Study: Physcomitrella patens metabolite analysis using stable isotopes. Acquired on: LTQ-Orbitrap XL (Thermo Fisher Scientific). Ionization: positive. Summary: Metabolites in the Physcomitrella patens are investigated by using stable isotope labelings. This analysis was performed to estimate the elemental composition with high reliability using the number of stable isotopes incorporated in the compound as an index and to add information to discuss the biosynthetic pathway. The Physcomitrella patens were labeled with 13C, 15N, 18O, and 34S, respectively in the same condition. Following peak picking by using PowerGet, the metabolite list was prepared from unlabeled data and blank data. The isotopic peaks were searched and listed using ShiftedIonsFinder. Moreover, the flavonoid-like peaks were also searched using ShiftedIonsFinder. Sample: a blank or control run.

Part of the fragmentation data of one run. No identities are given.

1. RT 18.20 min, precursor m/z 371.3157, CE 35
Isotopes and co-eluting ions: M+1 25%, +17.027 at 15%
ions = [(111.0585, 8), (129.0768, 43), (147.0302, 42), (240.9852, 33), (259.1080, 100), (311.3671, 2), (318.0014, 3), (326.0815, 3), (328.2183, 3), (329.9534, 13), (352.9500, 8), (355.1834, 8), (362.8428, 3)]

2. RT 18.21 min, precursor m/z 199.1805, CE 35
ions = [(74.0850, 70), (100.0478, 25), (111.1425, 2), (117.1152, 5), (126.9774, 5), (139.0344, 2), (153.0531, 3), (154.9830, 4), (158.0010, 100), (163.1942, 3), (181.1848, 18), (184.2239, 4)]

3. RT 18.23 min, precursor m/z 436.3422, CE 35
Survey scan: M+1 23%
ions = [(390.4305, 21), (391.1121, 100), (415.0422, 2)]

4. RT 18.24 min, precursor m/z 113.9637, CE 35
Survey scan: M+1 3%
ions = [(58.0103, 5), (73.0786, 100), (79.1129, 21), (84.0660, 14), (84.8916, 2), (91.0947, 6), (95.9614, 7), (97.0492, 26), (99.0565, 17), (99.9625, 5), (105.0114, 12)]

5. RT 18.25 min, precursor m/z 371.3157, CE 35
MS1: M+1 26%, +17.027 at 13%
ions = [(110.9995, 7), (129.0401, 62), (147.0408, 54), (259.1704, 100), (310.9590, 2), (311.7275, 5), (317.3174, 2), (326.0764, 14), (329.7789, 9), (334.6727, 11), (352.8096, 15), (355.0001, 37)]

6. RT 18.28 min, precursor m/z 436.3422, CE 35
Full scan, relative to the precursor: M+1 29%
ions = [(390.9082, 100)]

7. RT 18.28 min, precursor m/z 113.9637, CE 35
ions = [(52.0234, 11), (56.0489, 5), (69.0712, 8), (69.9831, 10), (73.0223, 100), (79.1070, 8), (96.0891, 49), (105.0681, 11), (111.0007, 5)]

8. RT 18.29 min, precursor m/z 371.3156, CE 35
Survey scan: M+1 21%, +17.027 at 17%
ions = [(128.9552, 50), (147.0151, 66), (240.9375, 40), (259.0596, 100), (290.8407, 4), (306.9678, 2), (312.1477, 2), (329.9684, 11), (353.3669, 8), (354.9502, 15), (355.9638, 6)]

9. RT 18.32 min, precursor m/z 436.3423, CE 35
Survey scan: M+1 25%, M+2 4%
ions = [(279.1942, 3), (390.9573, 100)]

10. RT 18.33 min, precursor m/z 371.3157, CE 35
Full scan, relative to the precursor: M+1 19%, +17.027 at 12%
ions = [(110.9833, 15), (129.0470, 59), (146.9930, 64), (239.9610, 4), (240.8400, 42), (259.0704, 100), (311.1489, 4), (312.2036, 4), (324.7296, 5), (326.1092, 4), (329.7837, 16), (330.7374, 4), (353.0729, 12), (355.2701, 13)]

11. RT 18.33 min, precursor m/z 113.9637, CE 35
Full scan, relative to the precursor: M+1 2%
ions = [(54.9277, 12), (56.9467, 3), (72.0940, 20), (73.0217, 100), (81.9629, 5), (83.0179, 4), (96.0791, 7), (97.1360, 22), (105.0570, 9)]

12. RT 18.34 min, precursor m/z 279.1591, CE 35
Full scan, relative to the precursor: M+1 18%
ions = [(148.9822, 29), (167.1027, 23), (201.1172, 32), (202.1831, 6), (204.2005, 17), (204.9918, 100), (221.2531, 3), (237.1218, 6), (238.0800, 4), (245.7990, 3), (251.1089, 4), (258.8916, 2), (261.1277, 16), (263.9862, 2)]

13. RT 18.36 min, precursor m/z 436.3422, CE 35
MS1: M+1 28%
ions = [(390.4690, 18), (391.0724, 100)]

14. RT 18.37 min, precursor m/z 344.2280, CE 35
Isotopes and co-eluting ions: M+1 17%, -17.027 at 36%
ions = [(327.2160, 100)]

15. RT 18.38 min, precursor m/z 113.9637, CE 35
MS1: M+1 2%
ions = [(56.0262, 8), (69.0885, 7), (69.8870, 4), (72.0015, 23), (72.9881, 100), (96.0667, 24), (96.9795, 10), (99.0501, 8), (105.0361, 4)]

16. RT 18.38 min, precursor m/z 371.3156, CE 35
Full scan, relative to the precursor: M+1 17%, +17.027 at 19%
ions = [(111.1123, 9), (129.0646, 41), (147.0677, 57), (240.7841, 39), (258.9446, 100), (262.1259, 2), (308.7307, 4), (325.1192, 5), (325.8076, 4), (329.7819, 9), (334.8393, 4), (353.1117, 11), (354.9360, 7)]

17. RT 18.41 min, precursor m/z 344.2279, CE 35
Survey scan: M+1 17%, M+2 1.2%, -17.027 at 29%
ions = [(327.2339, 100)]

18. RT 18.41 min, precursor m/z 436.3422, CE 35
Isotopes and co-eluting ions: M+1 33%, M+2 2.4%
ions = [(390.9544, 100)]

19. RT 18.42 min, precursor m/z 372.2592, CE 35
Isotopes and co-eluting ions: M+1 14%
ions = [(309.1060, 2), (327.2531, 100)]

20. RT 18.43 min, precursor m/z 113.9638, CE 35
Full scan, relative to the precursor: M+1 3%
ions = [(55.0450, 8), (55.9816, 4), (70.0455, 7), (70.8786, 5), (72.1046, 30), (73.0708, 100), (84.1113, 13), (86.0806, 23), (87.0498, 7), (96.0619, 32), (97.1276, 11)]

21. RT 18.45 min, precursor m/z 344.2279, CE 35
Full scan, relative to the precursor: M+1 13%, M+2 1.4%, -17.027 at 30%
ions = [(327.1678, 100)]

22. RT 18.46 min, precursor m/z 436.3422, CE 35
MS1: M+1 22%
ions = [(391.0258, 100)]

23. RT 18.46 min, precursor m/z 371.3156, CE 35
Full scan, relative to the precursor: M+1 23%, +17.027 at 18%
ions = [(111.1309, 6), (129.0671, 39), (146.9945, 58), (240.7740, 46), (244.1006, 4), (259.1193, 100), (311.3704, 5), (326.2648, 3), (328.0847, 3), (329.8504, 9), (331.0230, 3), (352.9121, 8), (353.7665, 3), (355.1806, 13)]

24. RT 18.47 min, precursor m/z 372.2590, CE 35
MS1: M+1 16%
ions = [(129.1696, 6), (147.0546, 6), (221.2783, 2), (259.1225, 6), (260.0557, 4), (327.1785, 100), (330.9260, 4), (353.7630, 2), (362.9677, 3)]

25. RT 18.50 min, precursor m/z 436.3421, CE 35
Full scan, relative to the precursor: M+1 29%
ions = [(391.1898, 100), (394.7773, 2), (415.0312, 3), (418.0417, 3)]

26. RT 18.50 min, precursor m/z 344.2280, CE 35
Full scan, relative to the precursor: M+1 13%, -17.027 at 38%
ions = [(327.1244, 100)]

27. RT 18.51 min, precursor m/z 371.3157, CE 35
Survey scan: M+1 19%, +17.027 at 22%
ions = [(111.1004, 13), (129.0798, 65), (147.0211, 68), (240.1222, 7), (240.8200, 30), (259.1487, 100), (325.6933, 11), (330.3239, 6), (335.0786, 5), (347.9659, 5), (350.7241, 7), (353.1360, 12), (354.4263, 7), (355.1874, 21)]

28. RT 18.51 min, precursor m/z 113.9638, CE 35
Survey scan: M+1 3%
ions = [(68.9396, 8), (73.0435, 100), (83.0607, 3), (85.9730, 9), (96.1290, 25), (99.1257, 13), (105.0006, 24), (107.9027, 4)]

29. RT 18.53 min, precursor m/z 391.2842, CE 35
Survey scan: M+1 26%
ions = [(149.0335, 100), (150.1201, 5), (167.0563, 23), (259.9350, 7), (260.7499, 14), (278.2986, 3), (279.0019, 35), (280.1267, 2), (349.9003, 3), (372.7101, 2), (373.9492, 2)]

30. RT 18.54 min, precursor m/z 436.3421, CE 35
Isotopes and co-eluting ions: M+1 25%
ions = [(390.4533, 33), (391.1872, 100), (394.9164, 4), (422.1024, 3), (427.4807, 6)]

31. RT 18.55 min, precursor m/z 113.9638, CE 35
ions = [(56.0300, 3), (69.0920, 2), (69.9548, 8), (71.0677, 3), (72.9590, 100), (82.9068, 4), (86.0161, 13), (87.1141, 11), (92.9441, 71), (96.0039, 16), (99.1193, 5), (102.0037, 27)]

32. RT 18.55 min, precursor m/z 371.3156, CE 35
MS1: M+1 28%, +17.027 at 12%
ions = [(111.1336, 10), (129.0818, 55), (146.9980, 52), (259.1118, 100), (307.2755, 3), (311.2141, 5), (324.9071, 5), (326.0486, 3), (329.9839, 8), (334.8781, 4), (347.9149, 5), (352.9842, 18), (355.1747, 25), (362.7673, 5)]

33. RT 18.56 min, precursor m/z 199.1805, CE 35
ions = [(72.0506, 3), (100.0666, 22), (117.0738, 4), (127.0737, 4), (153.1287, 3), (157.9475, 100), (163.1928, 4), (181.0313, 17), (183.9656, 3)]

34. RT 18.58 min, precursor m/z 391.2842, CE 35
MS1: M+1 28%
ions = [(149.0617, 100), (167.0666, 22), (259.8687, 7), (260.7321, 14), (278.9341, 33), (349.7989, 5), (372.0244, 2)]

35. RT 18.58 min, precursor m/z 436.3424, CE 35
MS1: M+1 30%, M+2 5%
ions = [(149.1407, 4), (391.1132, 100), (420.9367, 3)]

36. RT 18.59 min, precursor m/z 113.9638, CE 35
ions = [(70.0451, 15), (71.0949, 3), (73.0659, 100), (78.9452, 8), (83.0247, 8), (83.9119, 3), (84.8944, 4), (86.0685, 27), (98.9308, 12), (105.1194, 17)]

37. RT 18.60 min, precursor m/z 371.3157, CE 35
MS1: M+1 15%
ions = [(129.0420, 63), (147.0713, 65), (185.0731, 3), (240.7718, 60), (259.1856, 100), (294.1387, 3), (325.0312, 4), (325.9810, 5), (329.7764, 8), (331.0949, 5), (335.0341, 5), (353.0476, 12), (355.1647, 24), (362.9124, 6)]

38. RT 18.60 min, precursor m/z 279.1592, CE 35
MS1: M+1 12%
ions = [(149.0959, 38), (166.9782, 15), (201.0653, 21), (201.8852, 2), (204.9608, 100), (219.1994, 4), (224.2819, 2), (233.1605, 5), (235.1487, 2), (237.8154, 8), (251.1588, 5), (252.0322, 3), (261.0989, 18), (264.0710, 3)]

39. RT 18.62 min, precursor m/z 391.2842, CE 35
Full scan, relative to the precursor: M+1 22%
ions = [(149.0216, 100), (150.1714, 4), (167.1103, 22), (278.9572, 39), (279.8823, 3), (348.8757, 2), (349.8868, 3), (372.7607, 2)]

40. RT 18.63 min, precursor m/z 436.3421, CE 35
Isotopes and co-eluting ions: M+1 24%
ions = [(390.9227, 100), (395.0599, 2)]

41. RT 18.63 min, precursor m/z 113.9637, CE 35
ions = [(54.9303, 3), (56.0083, 5), (68.9474, 17), (71.0525, 7), (73.0411, 100), (82.0049, 9), (86.0663, 20), (86.9065, 6), (96.0829, 20), (96.9753, 17), (99.0127, 7), (104.9164, 5)]

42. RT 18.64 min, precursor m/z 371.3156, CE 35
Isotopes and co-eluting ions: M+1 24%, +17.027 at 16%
ions = [(111.1240, 9), (129.0073, 46), (147.0811, 61), (239.8760, 6), (240.8845, 28), (258.9012, 100), (308.1938, 3), (310.8904, 3), (324.9497, 6), (329.8050, 11), (334.8112, 4), (350.2679, 3), (352.9926, 9), (355.1038, 20)]

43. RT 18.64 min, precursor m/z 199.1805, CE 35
ions = [(72.0399, 2), (100.0303, 23), (127.0411, 3), (153.0481, 5), (157.1070, 7), (158.1215, 100), (171.1177, 3), (181.1375, 26)]

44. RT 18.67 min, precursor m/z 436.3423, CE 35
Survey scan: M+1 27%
ions = [(391.0227, 100), (418.0089, 3)]

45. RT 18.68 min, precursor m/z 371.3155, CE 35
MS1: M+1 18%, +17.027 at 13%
ions = [(129.0109, 63), (147.0373, 50), (241.1621, 20), (258.9619, 100), (324.8650, 5), (325.9839, 2), (330.1985, 6), (334.8425, 4), (351.3116, 3), (352.9450, 7), (355.1407, 12), (356.8997, 2)]

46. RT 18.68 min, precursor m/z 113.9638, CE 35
ions = [(55.0729, 9), (69.9860, 12), (73.0115, 100), (82.0860, 4), (92.9303, 80), (96.0604, 33), (104.9216, 3)]

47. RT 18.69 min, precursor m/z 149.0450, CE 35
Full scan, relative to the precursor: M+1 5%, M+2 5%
ions = [(107.1448, 5), (121.1307, 9), (131.0957, 4), (133.0729, 100)]

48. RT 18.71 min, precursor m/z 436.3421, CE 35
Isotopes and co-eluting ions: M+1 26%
ions = [(390.4410, 10), (391.1400, 100)]

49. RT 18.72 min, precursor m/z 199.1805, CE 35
ions = [(71.9192, 2), (74.0769, 61), (100.0611, 18), (117.0876, 5), (127.0458, 2), (152.9488, 4), (157.9622, 100), (163.1660, 3), (181.0035, 14), (190.0784, 4)]

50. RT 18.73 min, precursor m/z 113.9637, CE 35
ions = [(68.9673, 3), (70.0956, 4), (71.0497, 9), (73.0743, 100), (74.0075, 2), (79.0011, 3), (84.1114, 4), (86.0305, 35), (87.0754, 10), (95.9692, 46), (104.8607, 31)]

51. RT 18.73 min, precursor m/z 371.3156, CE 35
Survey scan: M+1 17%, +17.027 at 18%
ions = [(111.0821, 16), (129.0275, 82), (147.0050, 78), (199.1474, 3), (240.7644, 49), (259.2449, 100), (325.0326, 15), (326.6832, 6), (329.0044, 3), (329.9923, 10), (334.9605, 4), (353.0160, 19), (354.0728, 7), (355.2390, 18)]

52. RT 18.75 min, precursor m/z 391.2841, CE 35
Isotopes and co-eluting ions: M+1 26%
ions = [(149.0726, 100), (150.0699, 3), (166.9801, 23), (278.9204, 41), (280.0491, 4), (349.9750, 4), (373.1172, 3)]

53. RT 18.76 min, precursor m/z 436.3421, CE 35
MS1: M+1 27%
ions = [(149.1496, 2), (390.3790, 16), (390.9958, 100)]

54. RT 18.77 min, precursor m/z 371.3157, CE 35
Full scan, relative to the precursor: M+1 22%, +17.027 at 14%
ions = [(111.0351, 20), (129.0546, 46), (146.9908, 62), (240.0648, 14), (241.0269, 23), (259.0799, 100), (311.1820, 2), (317.3279, 4), (330.0032, 8), (353.1675, 8), (354.9776, 12), (355.6791, 6)]

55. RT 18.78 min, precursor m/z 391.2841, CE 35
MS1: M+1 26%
ions = [(149.0720, 100), (149.9775, 47), (158.0299, 4), (167.0343, 17), (168.0738, 4), (278.9918, 28), (280.0687, 26), (345.9842, 4), (346.9789, 14), (351.1636, 8), (363.7901, 5), (373.8176, 14), (374.9923, 7), (378.3676, 3)]

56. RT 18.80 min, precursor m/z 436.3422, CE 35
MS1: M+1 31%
ions = [(390.3643, 14), (391.0599, 100)]

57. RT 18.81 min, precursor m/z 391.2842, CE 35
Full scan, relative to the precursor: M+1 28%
ions = [(149.0204, 100), (150.0281, 52), (167.0534, 38), (168.1321, 17), (260.9852, 13), (261.8943, 28), (278.9129, 24), (279.9852, 45), (332.0357, 5), (345.9803, 5), (347.0670, 19), (347.9908, 5), (350.9411, 15), (373.8410, 6)]

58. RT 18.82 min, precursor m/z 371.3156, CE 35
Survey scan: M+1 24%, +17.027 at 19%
ions = [(111.1434, 14), (129.0498, 47), (146.9956, 66), (240.2105, 6), (240.9075, 27), (259.0423, 100), (311.2233, 3), (325.0441, 6), (328.3615, 2), (329.9878, 9), (352.9539, 12), (354.9651, 23), (356.7260, 5), (362.3448, 2)]

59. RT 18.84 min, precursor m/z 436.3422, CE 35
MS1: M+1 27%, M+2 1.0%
ions = [(390.9592, 100), (394.8991, 2)]

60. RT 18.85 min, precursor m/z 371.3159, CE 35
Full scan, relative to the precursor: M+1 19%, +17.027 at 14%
ions = [(111.0719, 5), (129.1028, 53), (147.1177, 50), (241.0240, 35), (258.9417, 100), (311.2467, 7), (312.0347, 3), (325.9587, 4), (329.9628, 8), (330.7463, 8), (333.0331, 3), (348.6505, 6), (352.8957, 12), (355.1267, 21)]
